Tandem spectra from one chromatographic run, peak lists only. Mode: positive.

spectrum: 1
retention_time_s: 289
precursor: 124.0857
Mz: [124.087, 123.122, 123.094, 123.965]
rel: [100, 27, 22, 16]

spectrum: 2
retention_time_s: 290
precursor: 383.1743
Mz: [225.007, 145.047, 305.211, 243.014, 143.036, 366.240, 365.246, 107.065, 226.995, 277.168, 340.235, 323.190, 150.133, 225.112, 377.201, 201.159, 207.101, 245.026]
rel: [100, 24, 16, 15, 14, 11, 11, 10, 10, 10, 10, 9, 9, 9, 8, 8, 8, 8]

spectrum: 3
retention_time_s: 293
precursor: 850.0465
Mz: [808.001, 850.049, 809.009, 675.985, 451.954, 543.961, 245.933, 299.928, 655.968, 583.977, 563.959]
rel: [100, 38, 14, 11, 5, 5, 4, 4, 3, 3, 3]

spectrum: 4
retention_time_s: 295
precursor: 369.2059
Mz: [266.246, 183.176, 267.167, 210.118, 181.090, 265.239, 133.085, 124.111, 277.206, 351.247, 253.145, 255.308, 285.066, 267.248, 345.160, 93.066, 353.272, 161.091]
rel: [100, 20, 13, 12, 11, 11, 10, 10, 10, 10, 9, 9, 9, 8, 8, 7, 7, 6]

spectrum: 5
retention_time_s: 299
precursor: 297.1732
Mz: [240.232, 239.236, 237.224, 257.249, 278.218, 133.104, 85.101, 153.120, 279.192, 153.088, 178.168, 187.147, 139.106, 245.197, 165.068]
rel: [100, 42, 38, 33, 33, 31, 30, 28, 28, 27, 23, 20, 19, 19, 11]

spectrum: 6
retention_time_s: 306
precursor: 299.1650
Mz: [280.260, 240.238, 281.267, 250.262, 255.224, 259.176, 109.103, 227.076, 107.086, 262.243, 221.224, 114.094, 279.226, 283.228, 167.102, 94.068, 169.154, 258.160]
rel: [100, 52, 44, 41, 38, 36, 35, 35, 34, 33, 32, 31, 31, 30, 26, 25, 22, 22]

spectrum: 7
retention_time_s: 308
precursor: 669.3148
Mz: [669.313, 489.338, 571.346, 572.346, 589.358, 327.249, 490.351, 590.357, 329.256, 283.228, 330.265, 467.124, 328.254, 261.131, 280.260, 491.339, 472.335, 115.117]
rel: [100, 95, 74, 24, 23, 14, 11, 11, 8, 5, 5, 5, 5, 5, 4, 4, 4, 4]

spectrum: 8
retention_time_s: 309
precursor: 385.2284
Mz: [151.098, 305.269, 306.272, 231.057, 152.102, 327.190, 133.092, 345.226, 173.099, 154.951, 257.180, 345.203, 261.127, 99.120, 181.012, 153.102, 367.241, 97.068]
rel: [100, 71, 13, 7, 6, 6, 5, 4, 4, 4, 4, 4, 4, 4, 4, 3, 3, 3]

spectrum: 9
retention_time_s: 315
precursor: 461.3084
Mz: [461.310, 277.190, 379.153, 396.162, 235.148, 394.309, 441.340, 378.145, 425.305, 377.154, 211.102, 436.128, 85.093, 137.051, 138.029, 362.375]
rel: [100, 18, 17, 16, 13, 13, 12, 10, 10, 9, 9, 6, 5, 5, 5, 5]

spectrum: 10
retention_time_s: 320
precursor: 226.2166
Mz: [226.219, 191.181, 165.087, 123.085, 99.046, 191.137, 181.174, 109.099, 164.805]
rel: [100, 12, 11, 10, 8, 8, 7, 6, 3]

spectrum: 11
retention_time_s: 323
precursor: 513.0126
Mz: [206.983, 358.997, 437.001, 513.008, 435.005, 511.019, 282.994, 360.997, 438.997, 284.988, 438.008, 109.004, 128.067, 371.276, 359.997, 245.145, 361.997, 178.952]
rel: [100, 38, 38, 32, 28, 20, 19, 19, 15, 9, 8, 8, 6, 6, 5, 5, 5, 5]

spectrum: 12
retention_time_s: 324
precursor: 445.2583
Mz: [305.268, 349.293, 306.273, 195.121, 151.096, 366.319, 350.298, 133.083]
rel: [100, 19, 16, 10, 7, 6, 5, 4]

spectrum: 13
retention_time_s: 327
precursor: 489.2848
Mz: [349.294, 410.347, 393.320, 350.297, 195.122, 411.351, 133.086, 394.326, 239.148, 177.114, 429.246, 351.302]
rel: [100, 37, 31, 20, 11, 8, 7, 5, 5, 4, 4, 3]

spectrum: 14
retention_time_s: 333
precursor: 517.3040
Mz: [437.345, 438.347, 177.114, 133.085, 283.176, 455.353, 284.187, 243.223, 439.347]
rel: [100, 19, 16, 13, 10, 6, 3, 3, 3]

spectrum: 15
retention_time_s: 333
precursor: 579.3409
Mz: [503.356, 498.400, 481.373, 482.378, 499.398, 133.084, 199.207, 437.344, 327.205, 177.111, 89.059, 483.377, 221.135, 155.180, 481.300, 500.413, 561.327]
rel: [100, 82, 78, 25, 15, 12, 9, 6, 6, 5, 5, 5, 5, 3, 3, 3, 3]

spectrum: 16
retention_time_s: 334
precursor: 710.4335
Mz: [630.478, 631.479, 133.086, 359.186, 613.450, 177.112, 614.458, 632.485, 243.234, 221.138, 635.423, 117.093, 569.425, 393.158, 361.184, 297.240]
rel: [100, 30, 20, 19, 17, 16, 10, 7, 7, 7, 6, 4, 4, 4, 4, 3]

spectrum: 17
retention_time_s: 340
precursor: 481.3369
Mz: [199.170, 133.086, 481.335, 200.172, 177.117, 221.145]
rel: [100, 11, 11, 8, 5, 3]

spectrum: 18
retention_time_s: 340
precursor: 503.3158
Mz: [363.310, 503.321, 133.089, 364.309, 177.114, 89.059, 195.119, 199.167, 155.181, 189.122, 199.206, 221.135, 178.116, 244.232, 143.108, 443.263, 156.179, 239.150]
rel: [100, 89, 20, 18, 17, 14, 10, 10, 9, 7, 6, 6, 6, 5, 5, 5, 5, 5]

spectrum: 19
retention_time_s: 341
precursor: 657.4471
Mz: [199.170, 657.445, 200.171, 177.111, 268.228, 176.105, 179.939, 331.249, 133.086, 173.120, 191.188, 349.175, 340.159, 266.164, 335.231, 353.229, 507.383, 287.230]
rel: [100, 23, 19, 11, 10, 9, 9, 9, 8, 8, 8, 8, 7, 7, 6, 6, 6, 5]

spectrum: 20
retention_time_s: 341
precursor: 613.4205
Mz: [199.170, 200.177, 133.082, 221.133, 613.421, 295.128, 305.215, 331.254, 83.086, 243.232, 177.114, 223.117, 213.122, 569.391, 397.241, 465.308, 186.903, 243.198]
rel: [100, 13, 12, 12, 11, 8, 8, 8, 6, 5, 5, 5, 5, 5, 4, 4, 4, 4]

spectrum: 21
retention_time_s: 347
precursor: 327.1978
Mz: [327.195, 95.084, 103.077, 104.963, 307.195, 163.084, 185.034, 250.994, 265.223, 261.118, 245.181, 285.279, 291.197, 303.167, 155.021, 135.118, 114.837, 240.252]
rel: [100, 28, 18, 17, 16, 14, 13, 13, 13, 12, 11, 11, 11, 8, 6, 5, 4, 4]

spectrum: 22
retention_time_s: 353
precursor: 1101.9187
Mz: [296.294, 399.356, 797.704, 798.707, 297.296, 400.362, 799.703, 298.298, 401.363]
rel: [100, 49, 39, 22, 21, 9, 5, 4, 3]

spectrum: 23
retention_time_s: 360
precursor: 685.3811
Mz: [605.425, 606.428, 607.437, 383.187, 133.088]
rel: [100, 30, 15, 5, 3]

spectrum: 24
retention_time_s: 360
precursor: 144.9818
Mz: [144.980, 121.964, 131.964, 102.060]
rel: [100, 41, 40, 23]

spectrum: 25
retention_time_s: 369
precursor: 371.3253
Mz: [268.261, 371.326, 355.268, 336.323, 353.266, 106.046, 120.958, 178.092, 165.087, 245.233, 281.247, 259.243, 271.192, 282.244, 306.243]
rel: [100, 53, 43, 29, 22, 21, 20, 19, 18, 17, 16, 15, 11, 11, 9]

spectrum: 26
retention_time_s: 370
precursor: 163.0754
Mz: [163.077, 105.034, 106.036]
rel: [100, 36, 3]

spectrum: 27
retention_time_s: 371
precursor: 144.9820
Mz: [144.984, 121.968, 123.971, 131.963]
rel: [100, 99, 25, 21]

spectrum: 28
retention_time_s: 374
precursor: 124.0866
Mz: [124.088, 92.419]
rel: [100, 3]

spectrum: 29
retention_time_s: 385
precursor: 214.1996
Mz: [128.107, 114.090, 182.154, 156.139, 170.151, 100.074, 142.121, 166.163, 198.186, 188.116, 177.162, 182.996, 211.187]
rel: [100, 40, 29, 23, 23, 23, 23, 15, 13, 8, 8, 5, 5]

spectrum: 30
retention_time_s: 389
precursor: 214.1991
Mz: [128.108, 182.142, 162.131, 115.077, 168.142, 210.185, 170.167, 100.076, 212.212, 170.150]
rel: [100, 29, 29, 29, 24, 24, 24, 23, 15, 13]

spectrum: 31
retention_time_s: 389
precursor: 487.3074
Mz: [347.314, 348.318, 151.098, 391.339, 195.121, 89.062, 133.085]
rel: [100, 19, 15, 8, 7, 6, 3]

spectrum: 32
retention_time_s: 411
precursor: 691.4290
Mz: [611.471, 612.477, 133.086, 177.112, 329.308, 415.262, 285.279, 221.141, 613.479, 197.225, 265.166]
rel: [100, 32, 9, 7, 6, 6, 5, 5, 5, 4, 4]

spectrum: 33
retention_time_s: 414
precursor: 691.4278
Mz: [611.470, 612.474, 133.086, 177.113, 329.304, 415.256, 239.150, 221.136, 613.479, 197.230, 117.093, 309.194, 689.449, 419.254, 285.277, 296.297, 161.121, 165.094]
rel: [100, 38, 20, 15, 10, 8, 8, 8, 7, 7, 6, 4, 4, 4, 4, 4, 4, 4]

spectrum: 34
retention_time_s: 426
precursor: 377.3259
Mz: [195.125, 133.088, 89.060, 107.071, 196.127, 151.102, 113.123, 375.263, 178.105, 178.123, 134.089, 361.329, 373.258, 203.129, 211.137, 299.299, 227.241, 257.252]
rel: [100, 20, 12, 11, 11, 8, 7, 7, 6, 6, 6, 5, 5, 5, 5, 5, 5, 4]

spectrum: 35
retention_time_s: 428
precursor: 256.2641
Mz: [256.267, 237.220, 153.130, 185.160, 88.073, 238.218, 107.088, 195.213, 219.217, 220.223, 211.142, 199.180, 181.164]
rel: [100, 18, 15, 12, 6, 5, 5, 5, 4, 4, 3, 2, 2]

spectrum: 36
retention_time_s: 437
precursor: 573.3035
Mz: [493.410, 573.306, 494.412, 283.175, 133.085, 177.113, 89.060, 299.291, 495.417]
rel: [100, 58, 26, 15, 9, 7, 5, 5, 4]

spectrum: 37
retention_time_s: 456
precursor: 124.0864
Mz: [124.086, 124.036, 123.963, 123.086, 124.130]
rel: [100, 17, 13, 9, 2]

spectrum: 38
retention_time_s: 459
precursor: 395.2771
Mz: [395.280, 393.290, 229.176, 157.125, 161.015, 253.170, 167.042, 239.136, 255.205, 372.204, 246.232, 315.154, 334.300, 131.007, 187.035, 337.106, 377.264, 379.347]
rel: [100, 5, 5, 5, 4, 4, 4, 4, 4, 4, 3, 3, 3, 3, 3, 3, 3, 2]

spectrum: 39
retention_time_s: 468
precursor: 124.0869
Mz: [124.089, 123.965, 123.086]
rel: [100, 25, 3]

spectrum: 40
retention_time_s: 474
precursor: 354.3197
Mz: [354.317, 331.303, 332.305, 147.113, 217.107, 148.931, 198.983, 157.016, 349.319, 313.293, 228.020, 135.092, 309.242]
rel: [100, 91, 46, 26, 24, 22, 20, 19, 12, 9, 6, 5, 4]

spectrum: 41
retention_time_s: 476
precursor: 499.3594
Mz: [499.359, 497.359, 381.272, 419.368, 481.387, 421.377, 183.099, 423.293, 439.305, 382.286, 195.062, 178.119, 497.223, 223.122, 195.125, 440.318, 496.413, 165.127]
rel: [100, 14, 12, 8, 3, 3, 3, 3, 2, 2, 2, 2, 2, 2, 2, 2, 2, 2]

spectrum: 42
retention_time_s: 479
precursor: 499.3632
Mz: [497.344, 339.308, 99.047, 288.169, 382.289, 221.130, 247.247, 423.291, 118.044, 260.173, 235.203, 233.041, 420.374, 481.389, 421.361, 212.140, 291.177, 440.330]
rel: [100, 33, 26, 22, 22, 17, 17, 16, 16, 15, 15, 15, 14, 14, 13, 13, 13, 12]

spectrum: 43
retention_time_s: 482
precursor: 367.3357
Mz: [365.134, 110.105, 159.112, 365.293, 237.092, 107.088, 134.105, 95.088, 217.158, 105.068, 94.075, 157.099, 261.143, 173.134, 177.166, 149.142, 299.277, 248.244]
rel: [100, 21, 21, 20, 17, 17, 17, 16, 15, 13, 13, 13, 13, 12, 10, 10, 9, 8]

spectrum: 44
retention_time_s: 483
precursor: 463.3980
Mz: [463.404, 311.292, 177.116, 421.255, 239.143, 312.303, 133.085, 151.154, 111.119, 191.110, 215.004, 150.085, 195.126, 223.070, 270.271, 159.114, 286.127, 151.094]
rel: [100, 79, 67, 52, 46, 40, 34, 34, 33, 29, 28, 27, 26, 26, 24, 23, 22, 22]

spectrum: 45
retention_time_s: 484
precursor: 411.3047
Mz: [411.309, 394.396, 409.292, 239.152, 137.136, 125.096, 174.153, 145.102, 393.366, 309.327, 377.305, 251.045, 303.231, 353.309, 159.106, 219.205, 319.289, 352.180]
rel: [100, 12, 11, 8, 8, 7, 7, 6, 6, 6, 5, 5, 5, 5, 5, 4, 4, 4]

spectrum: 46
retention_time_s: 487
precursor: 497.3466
Mz: [497.342, 177.115, 494.359, 175.095, 495.331, 495.361, 80.946, 133.087, 393.205, 492.431, 438.305, 82.943, 149.096, 222.139, 274.150, 396.289, 183.102, 480.430]
rel: [100, 4, 3, 2, 2, 2, 1, 1, 1, 1, 1, 1, 1, 1, 1, 1, 1, 1]

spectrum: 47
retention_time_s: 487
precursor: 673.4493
Mz: [673.456, 615.458, 166.092, 265.108, 87.042, 671.466, 175.098, 283.142, 115.077, 209.080, 555.419, 89.059, 471.341, 570.295, 464.260, 237.132, 291.214, 626.392]
rel: [100, 7, 6, 5, 5, 5, 5, 5, 4, 4, 4, 4, 4, 4, 4, 4, 4, 4]

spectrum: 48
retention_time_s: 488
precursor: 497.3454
Mz: [497.346, 495.370, 133.087, 341.339, 494.553, 95.085, 87.041, 252.170, 222.145, 494.471, 437.246, 210.115, 97.104, 479.402, 132.071, 200.095, 393.210, 475.395]
rel: [100, 5, 5, 4, 4, 4, 4, 4, 4, 4, 4, 3, 3, 3, 3, 3, 3, 3]

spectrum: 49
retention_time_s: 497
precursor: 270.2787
Mz: [270.276, 255.232, 229.219, 252.273, 253.148, 111.117, 237.215]
rel: [100, 11, 9, 9, 8, 8, 7]

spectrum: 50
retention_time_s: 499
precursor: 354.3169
Mz: [354.317, 331.302, 352.349, 332.320, 297.115, 135.082, 167.124, 349.308, 170.154, 99.061, 316.028, 213.195, 337.352, 269.207, 211.172, 275.281, 333.299, 131.087]
rel: [100, 52, 19, 12, 9, 9, 9, 9, 8, 8, 7, 7, 7, 6, 6, 6, 5, 5]

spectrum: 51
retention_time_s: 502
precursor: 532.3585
Mz: [532.358, 133.086, 525.293, 521.874, 530.366, 378.215, 529.880, 395.239, 421.243, 522.456, 89.059, 185.116, 358.268, 322.277, 227.198, 419.237, 210.114, 341.337]
rel: [100, 9, 6, 5, 4, 4, 4, 3, 3, 3, 3, 3, 3, 2, 2, 2, 2, 2]

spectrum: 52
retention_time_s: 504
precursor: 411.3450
Mz: [411.343, 137.128, 228.202, 226.209, 241.212, 244.228, 257.055, 179.138, 353.363, 301.150, 109.097, 392.342, 190.896, 409.394, 122.100]
rel: [100, 1, 1, 1, 1, 1, 1, 1, 1, 1, 1, 1, 1, 1, 1]

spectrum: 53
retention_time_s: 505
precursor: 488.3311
Mz: [233.113, 488.329, 254.149, 183.212, 141.160, 215.090, 477.823, 199.173, 353.216, 256.186, 441.366, 255.135, 161.154, 217.105, 485.239, 485.356, 443.227, 411.335]
rel: [100, 60, 21, 21, 21, 19, 18, 16, 15, 14, 14, 14, 13, 12, 12, 10, 10, 8]

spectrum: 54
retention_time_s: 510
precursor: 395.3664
Mz: [395.371, 393.297, 109.100, 159.115, 111.044, 393.266, 85.099, 276.292, 165.088, 267.164, 199.154, 123.116, 227.196, 181.085, 137.131, 235.246, 185.129, 186.127]
rel: [100, 24, 19, 18, 15, 14, 14, 13, 13, 13, 13, 12, 10, 10, 10, 10, 9, 9]

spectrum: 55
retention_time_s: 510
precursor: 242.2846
Mz: [242.286, 184.046, 226.175, 226.140]
rel: [100, 9, 7, 5]

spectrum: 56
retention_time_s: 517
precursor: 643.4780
Mz: [643.476, 641.474, 227.205, 237.108, 200.149, 395.378, 124.093, 276.150, 171.112, 252.136, 337.099, 315.198, 108.085, 265.141, 161.116, 265.260, 117.089, 347.227]
rel: [100, 2, 1, 1, 1, 1, 1, 1, 1, 1, 1, 1, 1, 1, 1, 1, 1, 1]

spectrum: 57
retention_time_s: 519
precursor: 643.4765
Mz: [643.476, 245.162, 641.460, 292.194, 635.289, 588.536, 141.168, 177.111, 332.195, 106.076, 140.150, 311.151, 640.440, 279.149, 641.431, 145.086, 175.129, 339.108]
rel: [100, 7, 6, 6, 6, 6, 6, 5, 5, 5, 4, 4, 4, 4, 4, 4, 4, 4]

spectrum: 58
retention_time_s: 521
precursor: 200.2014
Mz: [200.199, 174.105]
rel: [100, 7]

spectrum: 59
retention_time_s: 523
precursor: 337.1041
Mz: [337.102, 156.141, 335.172, 191.106, 223.200, 139.146, 298.312, 335.221, 332.936, 229.099, 295.113]
rel: [100, 19, 19, 12, 12, 12, 12, 10, 8, 7, 3]

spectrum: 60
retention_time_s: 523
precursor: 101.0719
Mz: [101.069, 100.948, 101.094, 101.139]
rel: [100, 17, 6, 4]

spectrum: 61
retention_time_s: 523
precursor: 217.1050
Mz: [217.103, 199.161]
rel: [100, 15]

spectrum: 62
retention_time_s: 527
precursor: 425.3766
Mz: [425.371, 177.163, 324.321, 121.103, 423.225, 195.176, 217.189, 123.114, 148.128, 175.151, 205.199, 408.374, 341.293, 221.189, 285.263, 151.140, 363.242, 109.096]
rel: [100, 62, 43, 38, 32, 29, 28, 25, 25, 25, 24, 24, 24, 23, 23, 22, 22, 22]

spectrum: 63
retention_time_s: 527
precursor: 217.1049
Mz: [217.105, 173.117]
rel: [100, 20]

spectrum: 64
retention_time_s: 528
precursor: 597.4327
Mz: [597.434, 117.091, 310.315, 115.115, 231.195, 297.091, 325.253, 173.154, 175.132, 399.274, 594.615, 580.529, 300.200, 255.227, 214.153, 183.138, 191.183, 310.906]
rel: [100, 8, 7, 6, 5, 4, 4, 3, 3, 3, 3, 3, 3, 3, 3, 3, 3, 3]

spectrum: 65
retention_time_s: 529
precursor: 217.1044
Mz: [217.102, 160.077]
rel: [100, 11]

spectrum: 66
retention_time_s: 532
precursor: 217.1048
Mz: [217.105, 153.128]
rel: [100, 20]

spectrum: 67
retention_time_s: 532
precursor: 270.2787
Mz: [270.282, 228.231, 193.126, 183.096, 183.062, 231.099]
rel: [100, 26, 21, 13, 11, 11]

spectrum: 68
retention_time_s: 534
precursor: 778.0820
Mz: [693.993, 778.087, 736.031, 255.234, 561.974, 775.584, 694.993, 87.044, 737.048, 449.965, 245.943, 246.939, 297.930, 541.952, 305.214, 203.129, 289.300, 305.033]
rel: [100, 61, 34, 23, 17, 17, 14, 13, 11, 9, 7, 7, 7, 7, 6, 6, 5, 5]

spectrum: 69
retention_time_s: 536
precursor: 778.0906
Mz: [693.992, 778.081, 736.037, 775.578, 776.589, 561.970, 581.972, 233.177, 157.103, 235.156, 342.943, 579.976, 133.082, 265.013, 317.936, 234.181, 225.945, 543.982]
rel: [100, 30, 30, 17, 14, 10, 8, 6, 6, 5, 5, 5, 5, 5, 4, 4, 4, 4]

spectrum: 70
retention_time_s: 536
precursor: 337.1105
Mz: [337.110, 247.179, 319.317, 95.087, 175.042, 277.232, 251.227, 124.118, 187.155, 245.155, 279.220, 256.266, 321.306, 200.138, 335.315]
rel: [100, 30, 27, 26, 24, 23, 23, 22, 21, 21, 21, 19, 16, 7, 5]

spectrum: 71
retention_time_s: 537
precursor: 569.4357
Mz: [569.438, 281.252, 233.174, 282.277, 371.227, 221.214, 133.100, 313.279, 172.141, 140.115, 143.106, 255.232, 282.304, 354.361, 245.234, 299.267, 117.094, 207.106]
rel: [100, 18, 16, 12, 8, 7, 7, 7, 7, 7, 6, 6, 6, 6, 5, 5, 5, 5]

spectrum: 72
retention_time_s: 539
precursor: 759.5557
Mz: [759.552, 117.093, 87.041, 323.297, 163.103, 756.497, 251.183, 283.263, 367.269, 164.153, 175.129, 169.101, 185.134, 742.611, 276.205, 177.155, 529.240, 173.151]
rel: [100, 14, 11, 10, 7, 6, 6, 6, 6, 6, 6, 5, 5, 5, 5, 5, 5, 5]

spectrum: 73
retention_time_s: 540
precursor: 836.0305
Mz: [836.023, 807.984, 87.044, 171.134, 311.737, 283.266, 173.158, 236.955, 189.085, 175.125, 139.076, 693.980, 227.199, 257.204, 161.114, 177.111, 286.273, 173.129]
rel: [100, 38, 28, 19, 19, 18, 18, 16, 15, 14, 14, 14, 12, 12, 12, 12, 12, 12]

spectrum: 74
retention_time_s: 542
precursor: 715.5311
Mz: [715.535, 175.131, 279.232, 255.097, 281.245, 249.156, 131.072, 345.336, 111.118, 262.167, 269.251, 335.293, 548.453, 231.157, 284.271, 633.476, 117.095, 314.155]
rel: [100, 5, 4, 4, 4, 4, 4, 4, 4, 4, 4, 4, 4, 3, 3, 3, 3, 3]

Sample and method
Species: Homo sapiens
Acquired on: maXis
Preparation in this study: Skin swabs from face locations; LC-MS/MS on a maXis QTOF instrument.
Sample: material: facial skin swab; treatment: Colgate facial cleanser; time: day 14, 24 hours after use
Title: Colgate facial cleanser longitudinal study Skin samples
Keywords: Facial cleanser, skin, temporal
